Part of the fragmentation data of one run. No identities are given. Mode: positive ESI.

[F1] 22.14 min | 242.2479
{182.2164, 100}|{225.2432, 37}|{180.2107, 27}|{140.1740, 21}|{87.0043, 19}|{186.1224, 18}|{182.8992, 16}|{223.1598, 8}|{83.0532, 6}|{169.2016, 6}|{136.1503, 4}|{195.0139, 3}|{97.1002, 3}

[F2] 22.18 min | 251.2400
{167.2055, 100}|{154.2008, 55}|{125.1549, 30}|{234.2861, 28}|{165.1836, 19}|{195.2305, 17}|{139.1819, 15}|{194.2068, 14}|{215.2381, 11}|{167.8853, 9}|{113.1185, 9}|{180.1474, 7}|{169.0426, 6}|{127.1623, 5}

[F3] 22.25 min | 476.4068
{364.5120, 100}|{365.4858, 27}|{321.5129, 6}|{209.3158, 4}

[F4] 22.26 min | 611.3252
{611.3262, 100}|{369.1825, 55}|{555.2656, 16}|{243.1506, 12}|{177.1637, 12}|{433.1534, 11}|{356.0702, 11}|{181.0258, 9}|{355.0695, 7}|{331.1302, 6}|{387.1928, 4}|{377.0914, 4}|{313.1195, 3}|{285.0093, 3}

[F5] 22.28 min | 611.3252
{369.2855, 100}|{555.3947, 92}|{356.1959, 46}|{433.2534, 43}|{355.1716, 31}|{593.5989, 13}|{387.2619, 12}|{331.2107, 8}|{526.5977, 8}|{592.7821, 6}|{566.5869, 5}|{565.5813, 5}|{594.4506, 4}|{499.4902, 4}

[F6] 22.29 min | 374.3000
{374.3032, 100}|{284.2666, 11}|{285.2696, 4}|{283.2633, 2}|{301.2393, 1}|{149.0596, 1}|{356.2620, 1}

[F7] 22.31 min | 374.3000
{357.4099, 100}|{318.3655, 67}|{346.6513, 32}|{328.3488, 30}|{125.1164, 25}|{261.2648, 15}|{358.3935, 15}|{219.2179, 13}|{109.1482, 13}|{178.1639, 13}

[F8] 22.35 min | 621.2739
{621.2730, 100}|{565.2106, 93}|{509.1485, 14}|{433.1172, 10}|{309.2785, 8}|{377.0547, 6}|{508.3963, 5}|{133.0859, 2}|{369.1823, 2}

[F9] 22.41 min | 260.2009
{243.3018, 100}|{189.1495, 40}|{150.1672, 22}|{202.1574, 18}|{225.2574, 15}|{169.1956, 14}|{172.1595, 13}|{159.0767, 11}|{98.9981, 10}|{155.1841, 9}|{214.2354, 9}|{196.1664, 7}|{157.8619, 7}|{146.8793, 5}

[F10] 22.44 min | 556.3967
{104.1071, 100}|{556.3978, 55}|{184.0733, 20}

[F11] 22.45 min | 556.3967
{539.5327, 100}|{538.5961, 84}|{513.4223, 56}|{493.5308, 48}|{444.4805, 46}|{511.5229, 35}|{500.5309, 27}|{498.5688, 25}|{537.6207, 24}|{371.3040, 22}|{497.5181, 20}|{499.8109, 16}|{495.4959, 15}|{496.6969, 15}

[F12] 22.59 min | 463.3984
{463.4007, 100}|{351.2743, 39}|{309.2760, 15}|{197.1508, 6}|{140.1070, 2}|{391.3549, 2}|{405.3343, 1}|{279.2295, 1}|{420.2498, 1}

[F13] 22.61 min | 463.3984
{351.3979, 100}|{445.4882, 15}|{419.4297, 6}|{405.4584, 5}|{197.1928, 3}|{407.3939, 3}|{446.3207, 3}

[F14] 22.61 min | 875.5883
{438.2951, 100}|{763.5702, 31}|{184.0730, 24}|{544.8848, 21}|{420.2858, 19}|{452.2072, 18}|{421.2058, 17}|{245.8263, 17}|{502.6568, 17}|{129.9741, 15}|{295.9220, 15}|{680.9963, 15}|{445.8028, 15}|{140.8360, 15}

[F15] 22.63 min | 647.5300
{647.5272, 100}|{557.4710, 35}|{492.3986, 17}|{535.4037, 11}|{423.3503, 9}|{477.4088, 8}|{422.3466, 7}|{630.5262, 5}|{491.3906, 5}|{380.2741, 5}|{534.3942, 5}|{154.1224, 4}|{544.4644, 4}|{556.4662, 4}

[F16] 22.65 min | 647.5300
{630.7147, 100}|{557.6448, 30}|{535.5579, 16}|{534.5720, 15}|{492.5517, 9}|{629.8657, 9}|{477.5176, 8}|{491.5692, 6}|{556.6524, 5}|{533.5438, 4}|{476.5411, 4}|{631.6941, 2}|{519.5901, 2}

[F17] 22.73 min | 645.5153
{556.4651, 100}|{645.5125, 86}|{534.3927, 45}|{491.3915, 38}|{422.3468, 28}|{533.3868, 24}|{476.4035, 19}|{154.1225, 14}|{543.4590, 13}|{629.5156, 12}|{379.2682, 12}|{490.3815, 10}|{492.3945, 9}|{444.3402, 5}

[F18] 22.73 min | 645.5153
{629.6896, 100}|{556.6370, 35}|{533.5735, 27}|{534.5699, 17}|{628.7819, 12}|{476.5522, 9}|{491.5540, 7}|{532.5685, 6}|{490.5430, 6}|{555.6553, 5}|{630.4190, 5}|{475.5642, 3}

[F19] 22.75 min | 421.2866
{266.2842, 100}|{258.1852, 90}|{421.2859, 85}|{220.1695, 47}|{267.2877, 44}|{202.1225, 20}|{404.2585, 12}|{164.1069, 10}|{200.1068, 7}|{155.0104, 7}|{201.1147, 5}|{376.2597, 4}

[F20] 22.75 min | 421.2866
{220.2677, 100}|{155.0843, 41}|{404.4593, 36}|{259.0436, 24}|{164.1131, 16}|{221.0449, 14}|{365.4289, 10}|{200.2188, 7}|{299.3464, 5}|{405.2974, 3}|{123.1384, 3}|{99.0375, 2}|{155.9474, 2}

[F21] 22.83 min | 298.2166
{270.3197, 100}|{172.1535, 20}|{98.0776, 20}|{268.3099, 17}|{151.0956, 15}|{214.2204, 14}|{228.2425, 13}|{270.9518, 12}|{241.1984, 11}|{99.0776, 11}|{124.1411, 11}

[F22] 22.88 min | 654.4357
{341.3871, 100}|{609.6263, 55}|{553.4520, 47}|{285.3393, 22}|{608.9045, 14}|{636.6675, 13}|{541.6573, 9}|{309.2975, 8}|{598.6140, 5}|{637.7136, 5}|{593.7080, 5}|{596.6575, 5}|{591.6364, 5}|{594.7389, 5}

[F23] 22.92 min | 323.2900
{305.3487, 100}|{265.3106, 24}|{287.3560, 19}|{267.2883, 13}|{123.1090, 9}|{179.1880, 6}|{277.3242, 6}|{211.1281, 5}|{281.3502, 5}|{306.2932, 5}|{181.2028, 4}|{151.1539, 4}|{227.2150, 3}|{207.2025, 3}

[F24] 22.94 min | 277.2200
{203.2617, 100}|{175.2176, 96}|{161.1915, 95}|{135.1653, 57}|{165.1777, 49}|{151.1266, 41}|{149.1004, 35}|{163.1694, 27}|{179.2254, 27}|{249.2568, 15}|{177.1888, 12}|{161.9608, 7}|{194.1182, 6}|{204.2014, 6}

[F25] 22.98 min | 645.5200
{645.5135, 100}|{533.3879, 12}|{490.3850, 11}|{532.3842, 6}|{491.3891, 3}|{489.3777, 2}|{555.4622, 2}|{228.1227, 1}|{377.2531, 1}|{378.2598, 1}|{156.1379, 1}|{419.2306, 1}|{516.3971, 1}

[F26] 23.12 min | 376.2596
{358.4103, 100}|{320.3534, 30}|{302.3577, 16}|{357.4127, 16}|{293.3680, 16}|{359.4093, 11}|{292.3369, 6}|{235.2610, 4}|{123.1646, 3}|{347.6553, 3}|{203.1932, 3}

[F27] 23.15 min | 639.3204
{611.4666, 100}|{583.4406, 29}|{369.3268, 11}|{621.5206, 5}|{612.2031, 5}|{433.3177, 3}

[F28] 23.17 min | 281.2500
{263.3223, 100}|{264.2979, 25}|{245.3047, 18}|{197.1712, 17}|{179.1981, 12}|{207.2452, 11}|{137.1794, 10}|{165.2010, 9}|{246.2481, 9}|{151.0827, 9}|{169.1677, 8}|{183.1887, 8}|{155.1280, 6}|{141.0432, 6}

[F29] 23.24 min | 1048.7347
{1031.9143, 100}|{309.3539, 50}|{353.3528, 7}|{441.3782, 6}|{335.3979, 5}|{485.3271, 4}|{723.6450, 3}|{987.8831, 3}|{1032.7654, 3}|{310.2531, 2}|{573.5049, 2}|{1030.3875, 2}

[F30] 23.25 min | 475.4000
{419.3305, 100}|{363.3825, 58}|{457.4877, 19}|{460.4701, 14}|{321.3523, 14}|{364.3848, 8}|{401.3379, 4}|{466.5469, 4}|{417.4441, 3}|{209.1747, 2}

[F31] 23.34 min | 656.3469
{611.6753, 100}|{580.6807, 59}|{639.6235, 57}|{610.7169, 37}|{638.6027, 32}|{544.6025, 28}|{579.6529, 22}|{598.6060, 21}|{543.6770, 18}|{597.5719, 13}|{595.5376, 12}|{486.5827, 11}|{600.5283, 8}|{637.7386, 8}

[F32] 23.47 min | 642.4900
{489.5322, 100}|{569.5900, 61}|{612.6660, 52}|{557.5986, 52}|{530.5372, 29}|{556.6258, 26}|{624.6370, 25}|{627.6453, 16}|{526.5557, 12}|{586.5823, 12}|{488.5304, 10}|{445.4730, 9}|{555.6177, 8}|{596.6384, 5}

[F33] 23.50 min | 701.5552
{643.6774, 100}|{641.6829, 32}|{665.6751, 31}|{589.6376, 31}|{683.6833, 31}|{638.6861, 15}|{588.6243, 14}|{644.6877, 10}|{684.6359, 10}|{656.6416, 9}|{642.6107, 9}|{625.7146, 9}|{683.0081, 8}|{640.6561, 8}

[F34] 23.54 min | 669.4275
{583.2576, 100}|{369.1823, 100}|{639.3203, 95}|{199.1689, 90}|{171.1377, 86}|{433.1536, 73}|{613.2679, 55}|{387.1930, 46}|{331.1299, 36}|{200.1725, 25}|{172.1413, 23}|{102.0913, 22}|{377.0897, 21}|{527.1953, 19}

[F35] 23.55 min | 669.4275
{639.5308, 100}|{613.5576, 84}|{518.0928, 41}|{475.5530, 28}|{651.7369, 21}|{199.2138, 13}|{583.4847, 13}|{611.7293, 12}|{618.7060, 11}|{609.6597, 10}|{171.1984, 10}|{477.4399, 8}|{612.8475, 7}|{433.3182, 7}

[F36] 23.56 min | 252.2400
{138.1727, 100}|{153.1782, 89}|{195.2374, 34}|{113.1418, 11}|{195.8792, 4}|{197.0066, 3}

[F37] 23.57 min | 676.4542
{184.0799, 100}|{564.5971, 8}|{563.6085, 5}|{658.7198, 5}|{659.5997, 2}

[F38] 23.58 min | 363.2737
{307.3673, 100}|{348.3914, 50}|{289.3171, 37}|{247.2717, 22}|{221.2609, 20}|{265.2220, 18}|{123.1340, 15}|{346.3922, 15}|{303.3509, 14}|{241.2983, 13}|{233.2076, 12}|{293.2513, 12}|{207.2165, 11}|{179.2192, 10}

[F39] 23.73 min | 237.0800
{195.0898, 100}|{220.1664, 8}|{140.1655, 7}|{135.1180, 5}|{154.1886, 4}|{137.1776, 4}|{177.1381, 3}|{109.1375, 3}|{139.1115, 3}|{191.1794, 3}|{121.1528, 3}|{153.1675, 2}|{151.1658, 2}

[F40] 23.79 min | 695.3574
{677.6776, 100}|{639.6456, 97}|{678.8130, 64}|{676.7766, 60}|{635.7025, 44}|{637.7401, 41}|{687.1009, 36}|{597.8069, 33}|{631.7487, 33}|{632.7502, 30}|{611.6562, 24}|{510.6844, 24}|{636.7391, 21}|{638.7125, 20}

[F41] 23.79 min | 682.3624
{581.2419, 100}|{637.3042, 55}|{525.1796, 16}|{393.0859, 3}

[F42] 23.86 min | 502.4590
{390.4811, 100}|{391.1617, 7}|{251.3090, 3}

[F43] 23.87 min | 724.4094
{637.4748, 100}|{706.7760, 56}|{625.9089, 42}|{707.7335, 39}|{612.8425, 38}|{626.7831, 31}|{638.6436, 28}|{694.1769, 27}|{665.6475, 26}|{621.6173, 23}|{639.5220, 19}|{364.2074, 18}|{663.7853, 16}|{496.4417, 16}

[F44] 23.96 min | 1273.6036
{637.5406, 100}|{581.4247, 42}|{525.3618, 14}|{1256.3489, 2}

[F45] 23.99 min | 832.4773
{814.9027, 100}|{355.1526, 93}|{719.7766, 53}|{195.2246, 48}|{792.1421, 45}|{647.8152, 41}|{715.4974, 27}|{720.6178, 25}|{638.1278, 24}|{700.4847, 21}|{815.8112, 18}|{659.5238, 18}|{797.7648, 17}|{429.1965, 17}

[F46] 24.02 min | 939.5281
{921.9587, 100}|{905.2876, 85}|{661.6080, 75}|{886.9614, 67}|{660.4579, 61}|{826.8129, 45}|{284.3266, 40}|{841.1581, 37}|{637.5173, 34}|{744.6182, 34}|{620.0814, 33}|{302.1613, 33}|{827.8595, 31}|{709.6483, 31}

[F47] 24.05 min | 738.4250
{639.5775, 100}|{637.5631, 59}|{693.8013, 47}|{720.7627, 44}|{721.7139, 30}|{638.5520, 23}|{682.1072, 17}|{680.5132, 16}|{623.6466, 13}|{715.7985, 10}|{719.8270, 10}|{640.7739, 10}|{675.8732, 9}|{730.6584, 8}

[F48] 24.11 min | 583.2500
{526.1836, 100}|{583.2490, 74}|{527.1860, 28}|{394.0895, 22}|{393.0863, 19}|{525.1800, 15}|{337.0237, 11}|{470.1205, 11}|{338.0273, 8}|{395.0919, 5}|{469.1164, 4}|{471.1223, 3}|{239.0468, 3}

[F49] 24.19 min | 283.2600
{227.1878, 100}|{199.2284, 56}|{213.2191, 52}|{185.2028, 42}|{171.1880, 35}|{266.0439, 25}|{157.1882, 20}|{96.9934, 5}|{169.2146, 5}|{225.2109, 5}|{126.0463, 3}

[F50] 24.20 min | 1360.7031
{1343.2566, 100}|{819.7878, 49}|{1140.1451, 41}|{1225.0668, 37}|{1295.9994, 36}|{982.9723, 33}|{1245.1907, 32}|{1090.7157, 31}|{1123.5017, 29}|{632.4034, 29}|{666.4662, 27}|{928.6470, 26}|{1002.6660, 26}|{876.5641, 24}

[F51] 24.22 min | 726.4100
{708.4958, 100}|{610.6963, 86}|{637.5463, 67}|{699.5391, 64}|{627.6302, 60}|{666.8015, 46}|{628.8339, 44}|{611.5782, 39}|{638.6558, 36}|{709.3916, 35}|{667.7166, 31}|{677.8024, 30}|{364.4487, 21}|{665.7047, 21}

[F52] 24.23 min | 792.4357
{607.7616, 100}|{774.8302, 36}|{659.6324, 27}|{680.7644, 27}|{757.7220, 22}|{606.8569, 22}|{679.7378, 14}|{731.2891, 13}|{605.7839, 13}|{595.6365, 12}|{660.5294, 12}|{355.1530, 11}|{608.8762, 9}|{532.6983, 9}

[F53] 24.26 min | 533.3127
{420.4264, 100}|{515.5275, 32}|{392.4473, 30}|{419.5062, 27}|{421.5066, 26}|{391.4488, 10}|{514.5607, 9}|{475.5483, 5}|{517.6552, 4}|{497.6055, 4}|{516.5662, 4}|{488.6544, 3}|{518.5597, 3}|{477.5284, 3}

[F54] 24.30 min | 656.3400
{377.2626, 100}|{376.2586, 79}|{611.4247, 59}|{543.4440, 29}|{292.2014, 20}|{293.2061, 17}|{487.4302, 15}|{527.3648, 15}|{544.4464, 14}|{583.5256, 12}|{526.1721, 10}|{525.1568, 9}|{542.4434, 8}|{486.4348, 7}

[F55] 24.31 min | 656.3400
{639.4933, 100}|{611.6107, 41}|{543.6130, 36}|{610.5977, 15}|{502.6662, 8}|{487.6542, 8}|{544.5745, 8}|{638.5439, 7}|{542.5566, 6}|{583.7085, 6}|{640.7211, 5}|{598.6968, 5}|{390.4018, 4}|{516.7109, 2}

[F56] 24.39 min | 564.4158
{480.5427, 100}|{508.5080, 39}|{546.5912, 4}|{509.1809, 3}

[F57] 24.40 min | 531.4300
{419.4723, 100}|{516.5590, 4}|{513.5778, 4}|{459.5544, 3}|{420.7729, 2}

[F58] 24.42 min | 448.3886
{336.3984, 100}|{430.5260, 8}|{431.5214, 3}|{433.5163, 3}|{392.3568, 2}

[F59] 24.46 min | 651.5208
{564.4151, 100}|{184.0731, 93}|{185.0768, 14}|{480.3578, 9}|{508.3529, 5}|{253.0603, 2}|{242.2840, 2}

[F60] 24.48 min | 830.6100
{310.2818, 100}|{309.2787, 92}|{311.2849, 49}|{133.0858, 20}|{134.0892, 5}|{177.1118, 4}|{90.0631, 3}|{283.2635, 2}

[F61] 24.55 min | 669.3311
{369.1825, 100}|{613.2687, 100}|{557.2061, 54}|{669.3312, 48}|{313.1198, 31}|{181.0258, 17}|{283.1090, 11}|{245.0935, 8}|{501.1441, 3}|{383.1982, 3}|{189.0306, 3}|{353.1869, 3}|{339.1719, 3}|{227.0465, 2}

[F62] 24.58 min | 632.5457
{408.2956, 100}|{632.5462, 79}|{520.4206, 65}|{254.1724, 8}|{478.4225, 3}|{366.2976, 2}

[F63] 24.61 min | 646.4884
{534.5425, 100}|{631.6407, 16}|{599.6507, 15}|{422.4312, 13}|{541.6002, 8}|{475.5418, 7}|{492.5013, 5}|{533.7542, 4}|{574.5889, 3}

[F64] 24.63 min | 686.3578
{669.4707, 100}|{431.2413, 18}|{678.1097, 16}|{546.5568, 9}|{573.6332, 5}|{429.2207, 5}|{199.1907, 5}|{430.1890, 5}|{227.2443, 5}|{667.7136, 4}|{571.6918, 4}|{670.2077, 4}|{574.6439, 3}|{646.6833, 3}

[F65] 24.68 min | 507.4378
{283.3319, 100}|{284.0587, 13}|{448.4926, 6}|{396.9943, 6}|{490.5930, 4}

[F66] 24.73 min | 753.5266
{735.7749, 100}|{450.4624, 94}|{652.6779, 49}|{551.5734, 49}|{651.6754, 28}|{467.5501, 14}|{277.3364, 14}|{568.6096, 13}|{366.3568, 12}|{550.6119, 9}|{735.1383, 7}|{736.7299, 4}|{533.4666, 4}|{669.8375, 4}

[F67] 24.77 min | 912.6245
{895.8751, 100}|{895.0837, 18}|{431.4051, 6}|{303.3043, 6}|{800.8885, 5}|{487.5829, 5}|{531.5773, 5}|{359.4127, 5}|{893.9128, 4}|{725.8497, 4}|{475.4871, 4}|{215.2279, 3}|{827.6830, 3}|{825.9681, 3}

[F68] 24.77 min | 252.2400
{153.1720, 100}|{138.1544, 99}|{181.0736, 15}|{154.0980, 5}|{139.1728, 4}|{141.0942, 4}|{156.0012, 2}

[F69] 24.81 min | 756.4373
{184.0732, 100}|{451.2762, 28}|{452.2793, 23}|{553.3640, 21}|{552.3659, 15}|{146.9814, 14}|{140.1435, 13}|{654.4485, 12}|{469.3087, 12}|{613.2692, 11}|{737.5145, 11}|{653.4589, 10}|{669.3285, 10}|{468.3016, 9}

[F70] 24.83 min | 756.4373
{669.5260, 100}|{738.7106, 61}|{644.8336, 54}|{737.7672, 52}|{452.4459, 29}|{697.7938, 28}|{451.4271, 28}|{643.7115, 23}|{711.7058, 20}|{552.6877, 20}|{739.6792, 19}|{553.5056, 17}|{617.7754, 17}|{696.8718, 16}

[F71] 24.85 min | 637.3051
{581.2422, 100}|{525.1801, 40}|{393.0863, 18}|{637.3031, 17}|{337.0237, 7}|{469.1168, 5}|{184.0732, 3}

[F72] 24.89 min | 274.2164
{257.2488, 100}|{256.3046, 41}|{239.2488, 26}|{162.1093, 15}|{245.9352, 14}|{190.2241, 12}|{231.2670, 6}|{244.3025, 6}|{185.1447, 5}|{258.2259, 5}|{229.2445, 5}|{173.1840, 4}|{189.1741, 4}|{147.1646, 4}

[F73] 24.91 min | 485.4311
{467.5157, 100}|{429.2307, 43}|{468.4746, 29}|{427.5008, 20}|{440.5061, 17}|{439.4475, 15}|{363.4124, 13}|{425.4342, 11}|{383.4223, 10}|{443.5410, 10}|{426.5018, 9}|{421.4359, 9}|{430.1773, 8}|{424.4699, 8}

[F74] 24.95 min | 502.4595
{484.5677, 100}|{485.4879, 100}|{457.5099, 41}|{140.1164, 37}|{446.2053, 29}|{251.3124, 23}|{364.2025, 18}|{483.6912, 16}|{443.4641, 13}|{417.5139, 12}|{456.5398, 12}|{466.5681, 11}|{401.4478, 7}|{459.5054, 6}

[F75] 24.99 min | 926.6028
{309.3338, 100}|{909.7867, 26}|{814.8463, 12}|{813.8123, 7}|{310.1674, 5}|{908.9620, 4}|{569.5805, 4}|{613.6134, 3}|{353.4160, 2}

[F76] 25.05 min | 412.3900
{357.3680, 100}|{367.3942, 73}|{291.3080, 22}|{269.2450, 19}|{287.2997, 15}|{354.6923, 14}|{371.2889, 13}|{368.3628, 13}|{255.2674, 13}|{377.4114, 13}|{301.3232, 11}|{137.1258, 8}|{273.3269, 5}|{109.0729, 5}

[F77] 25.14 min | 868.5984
{851.8478, 100}|{756.8561, 26}|{851.1917, 16}|{487.4414, 9}|{755.8777, 8}|{431.4011, 8}|{228.0894, 7}|{359.4114, 5}|{781.9424, 5}|{644.7335, 5}|{683.8411, 4}|{475.4482, 4}|{303.2943, 4}|{850.1808, 4}

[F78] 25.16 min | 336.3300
{198.2517, 100}|{320.3111, 63}|{212.2307, 57}|{170.2039, 54}|{276.3004, 30}|{135.1072, 25}|{197.2168, 23}|{121.1277, 23}|{300.3702, 19}|{278.3323, 18}|{196.2133, 17}|{241.2555, 15}

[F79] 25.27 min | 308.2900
{234.2582, 100}|{109.0573, 58}|{236.2379, 53}|{264.2009, 40}|{150.1883, 35}|{235.2082, 27}|{147.0916, 24}

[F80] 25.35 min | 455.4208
{438.5348, 100}|{140.1340, 45}|{213.1880, 27}|{437.5245, 25}|{399.3110, 10}|{409.4995, 6}|{439.1707, 5}|{213.8201, 4}|{436.5033, 3}|{397.3548, 2}

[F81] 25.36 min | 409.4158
{392.4657, 100}|{287.3133, 69}|{149.0798, 21}|{377.4371, 20}|{351.4298, 20}|{151.1309, 13}|{109.1132, 11}|{123.1552, 11}|{221.2700, 11}|{352.7079, 10}|{325.3951, 9}|{297.3525, 9}|{193.2494, 8}|{293.3170, 8}

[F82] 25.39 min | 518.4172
{406.4205, 100}|{321.3932, 30}|{444.5426, 28}|{500.5761, 17}|{458.5520, 16}|{501.5191, 13}|{149.0815, 7}|{138.1674, 6}|{473.5164, 6}|{441.4722, 6}|{462.2699, 4}|{209.2325, 4}|{407.3614, 3}|{455.4390, 2}

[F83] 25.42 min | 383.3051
{327.2698, 100}|{365.4323, 49}|{364.4475, 13}|{257.2290, 11}|{261.2460, 9}|{309.3257, 8}|{327.9203, 8}|{185.1731, 5}|{155.0896, 4}|{281.2630, 4}|{197.2108, 4}|{225.2043, 4}|{347.4058, 4}|{239.2828, 4}

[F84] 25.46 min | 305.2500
{175.1569, 100}|{149.1866, 49}|{179.1660, 47}|{135.0784, 29}|{151.1573, 21}|{217.2017, 18}|{189.2174, 16}|{177.1965, 13}|{205.2295, 7}|{176.0078, 7}|{137.1427, 6}|{218.2389, 4}|{149.9972, 4}|{277.3325, 3}

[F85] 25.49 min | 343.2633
{217.1519, 100}|{287.2641, 81}|{325.3651, 26}|{189.1324, 14}|{217.7748, 10}|{259.2774, 3}|{285.2848, 3}|{312.3788, 2}|{269.2542, 2}|{282.2258, 2}|{283.2989, 2}|{85.1132, 2}

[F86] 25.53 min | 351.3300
{333.4059, 100}|{293.3619, 73}|{239.2696, 36}|{109.1281, 10}|{123.1597, 10}|{151.1720, 9}|{165.2163, 7}|{295.3080, 7}|{207.2585, 6}|{191.2334, 6}|{334.3681, 5}|{137.1566, 5}|{229.2870, 4}|{294.3011, 3}

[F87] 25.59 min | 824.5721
{227.2363, 100}|{807.7673, 55}|{171.1362, 23}|{806.9656, 10}|{487.3961, 6}|{199.1608, 4}|{531.4155, 4}|{431.3833, 4}|{228.2083, 2}|{359.4174, 2}

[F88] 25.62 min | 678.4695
{184.1193, 100}|{661.6760, 18}|{660.6996, 9}|{565.6010, 5}|{537.6127, 4}|{566.6506, 4}|{185.0078, 4}|{620.6184, 4}|{633.7178, 3}|{618.7006, 2}|{632.6057, 2}|{659.7490, 2}

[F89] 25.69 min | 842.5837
{657.8331, 100}|{310.0787, 89}|{825.8010, 86}|{441.4996, 31}|{235.2331, 22}|{824.8997, 21}|{485.6758, 12}|{730.8208, 10}|{279.2249, 9}|{529.5134, 7}|{517.6289, 5}|{729.8480, 4}|{782.0682, 4}|{798.8458, 4}

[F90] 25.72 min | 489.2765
{433.3243, 100}|{471.4843, 29}|{415.3431, 13}|{434.0331, 6}|{359.2676, 6}

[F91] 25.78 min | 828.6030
{227.2386, 100}|{811.7546, 23}|{171.1412, 19}|{810.6752, 13}|{716.8060, 9}|{741.7744, 6}|{359.3445, 5}|{303.2912, 4}|{643.8063, 4}|{271.2554, 3}|{475.6914, 3}|{228.0354, 3}|{669.5507, 2}

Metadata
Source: Homo sapiens
Acquired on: LTQ Orbitrap Velos
Time: 36 h
Treatment: icMERS-CoV infection
Material: primary human airway epithelial cells
Method: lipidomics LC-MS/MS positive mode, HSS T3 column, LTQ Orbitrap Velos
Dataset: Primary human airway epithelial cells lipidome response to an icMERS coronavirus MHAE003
